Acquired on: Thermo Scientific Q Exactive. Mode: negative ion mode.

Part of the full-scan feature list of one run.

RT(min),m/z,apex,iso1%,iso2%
9.36,97.001,1.6e6,-,-
9.37,178.973,1.7e6,-,-
9.37,187.996,1.7e6,-,-
9.37,97.000,1.6e6,-,-
9.37,184.985,1.2e6,9,10
9.38,216.928,1.5e6,-,-
9.38,174.947,1.3e6,-,-
9.38,314.905,7.9e5,-,-
9.38,412.882,5.0e5,-,-
9.39,125.900,5.2e5,-,-
9.40,292.923,6.9e6,-,-
9.41,96.970,1.4e8,0,1
9.41,78.959,5.3e7,0,1
9.41,194.946,2.8e7,0,2
9.41,176.936,1.5e7,-,-
9.41,158.925,2.0e6,-,-
9.41,198.918,5.0e5,-,-
9.41,488.877,4.3e5,-,-
9.43,390.900,1.3e6,-,-
9.43,402.995,4.9e5,13,-
9.43,94.981,3.8e5,-,-
9.46,78.936,9.0e5,-,-
9.47,96.961,4.8e6,-,-
9.50,97.000,1.7e6,-,-
9.50,78.981,7.8e5,-,-
9.51,96.939,1.0e6,-,-
9.53,197.895,1.5e6,13,2
9.53,97.000,1.4e6,-,-
9.54,196.895,1.3e7,-,-
9.54,178.884,1.7e6,-,-
9.55,97.000,1.2e6,-,-
9.55,194.900,7.2e5,-,-
9.55,78.937,4.1e5,-,-
9.57,116.929,2.0e6,-,-
9.57,97.000,1.1e6,-,-
9.57,296.820,3.8e5,24,6
9.59,158.939,5.5e5,-,-
9.61,78.981,4.2e5,-,-
9.62,97.000,1.1e6,-,-
9.62,96.939,4.2e5,-,-
9.64,78.936,4.2e5,-,-
9.66,96.939,8.0e5,-,-
9.67,97.000,8.8e5,-,-
9.68,579.027,2.2e6,16,5
9.68,585.047,4.8e5,11,-
9.70,97.000,7.2e5,-,-
9.74,505.988,6.8e6,11,3
9.75,426.022,1.0e6,10,2
9.82,254.913,3.8e5,-,-
9.83,273.002,7.1e5,8,-
9.88,96.939,3.8e5,-,-
9.91,97.000,4.2e5,-,-
9.93,96.939,4.2e5,-,-
9.96,611.144,7.4e5,21,7
9.96,305.069,4.3e5,19,-
9.96,97.000,3.6e5,-,-
10.05,96.960,4.8e5,-,-
10.06,280.035,7.7e5,-,-
10.06,243.083,4.1e5,15,-
10.08,168.043,3.8e6,5,1
10.09,242.080,5.5e6,-,-
10.09,96.960,5.2e5,-,-
10.17,131.083,1.6e6,6,-
10.17,482.961,4.9e5,10,3
10.23,96.960,4.4e5,-,-
10.56,333.029,4.1e5,-,-
10.57,742.068,6.2e5,23,6
10.59,611.145,1.4e6,21,7
10.59,305.069,8.9e5,23,-
10.77,105.989,1.4e6,-,-
11.23,145.098,4.8e6,7,-
12.66,201.025,4.4e5,7,15
12.73,217.003,1.3e6,7,2
12.89,147.030,6.4e5,6,-
12.95,88.988,5.4e5,-,-
12.99,96.960,7.7e5,-,-
13.04,191.020,2.0e6,10,9
13.05,194.906,1.9e6,-,-
13.05,116.929,1.0e6,-,-
13.11,174.947,3.9e5,-,-
13.19,75.008,1.8e6,-,-
13.19,119.035,1.6e6,-,-
15.42,123.902,1.4e6,-,-
15.50,119.035,1.8e6,4,-
15.54,147.030,7.1e5,5,-
15.56,116.929,1.1e6,-,-
15.56,88.988,5.0e5,-,-
15.56,111.009,4.1e5,9,-
15.56,133.014,3.8e5,4,-
15.57,191.020,4.7e6,9,7
15.58,196.895,9.7e5,-,-
15.58,103.040,4.6e5,-,-
15.58,87.009,3.6e5,-,-
15.59,96.970,1.6e7,0,1
15.59,78.959,5.2e6,-,-
15.59,75.008,2.0e6,3,3
15.59,119.035,1.7e6,4,-
15.59,176.936,4.6e5,-,-
15.60,194.946,1.0e6,-,-
15.61,254.913,4.7e5,-,-
15.66,116.072,7.3e5,5,-
15.69,134.047,1.7e6,5,-
15.70,119.035,3.7e6,5,24
15.70,89.024,2.7e6,3,-
15.70,75.008,2.7e6,-,-
15.84,174.947,1.7e6,-,-
15.92,119.035,3.3e6,-,-
15.92,75.008,2.1e6,-,-
15.92,120.035,5.1e5,5,-
15.96,96.960,8.6e5,-,-
16.07,130.087,1.3e6,7,-
16.07,121.031,9.2e5,-,-
16.20,119.035,8.2e5,-,-
16.59,119.035,2.5e6,5,-
16.59,75.008,1.8e6,-,-
16.59,103.040,4.4e5,-,-
16.72,119.035,9.3e5,-,-
16.86,119.035,1.1e6,5,107
16.90,111.020,3.8e5,-,-
16.95,121.031,5.4e6,-,-
16.95,119.035,3.2e6,-,-
16.95,134.047,2.3e6,5,-
16.95,120.035,7.7e5,-,-
16.98,75.008,1.7e6,-,-
16.98,103.040,4.7e5,-,-
16.99,111.020,4.1e5,-,-
17.00,120.035,4.1e5,-,-
17.07,252.924,4.4e5,-,-
17.26,119.035,1.0e6,-,-
17.26,121.031,8.8e5,-,-
17.35,272.883,4.8e5,-,-
17.40,121.031,5.2e6,-,-
17.40,119.035,3.1e6,-,-
17.40,75.008,1.9e6,-,-
17.40,120.035,7.5e5,-,-
17.40,103.040,5.1e5,-,-
17.40,111.020,4.4e5,-,-
17.43,194.906,5.4e6,-,-
17.43,195.906,9.1e5,-,-
17.45,313.931,3.8e5,19,11
17.47,119.035,1.3e6,-,-
17.59,119.035,2.0e6,-,-
17.59,120.035,3.8e5,-,-
17.63,126.905,1.9e6,-,-
17.65,121.030,6.4e6,-,-
17.65,119.035,3.9e6,-,-
17.65,75.008,1.9e6,-,-
17.65,120.035,6.9e5,-,-
17.65,103.040,5.5e5,-,-
17.65,111.020,5.1e5,-,-
17.65,130.061,5.0e5,-,-
17.67,235.953,2.4e6,-,-
17.69,134.047,3.5e6,6,-
17.80,172.958,2.7e6,-,-
17.81,232.979,4.2e5,-,-
17.88,119.035,1.7e6,-,-
17.90,154.947,1.1e6,-,-
17.95,155.002,9.8e6,-,-
17.95,156.001,5.2e5,-,-
17.98,76.970,4.5e5,-,-
18.00,95.980,4.2e5,-,-
18.05,94.981,7.7e6,-,-
18.05,76.970,4.6e5,-,-
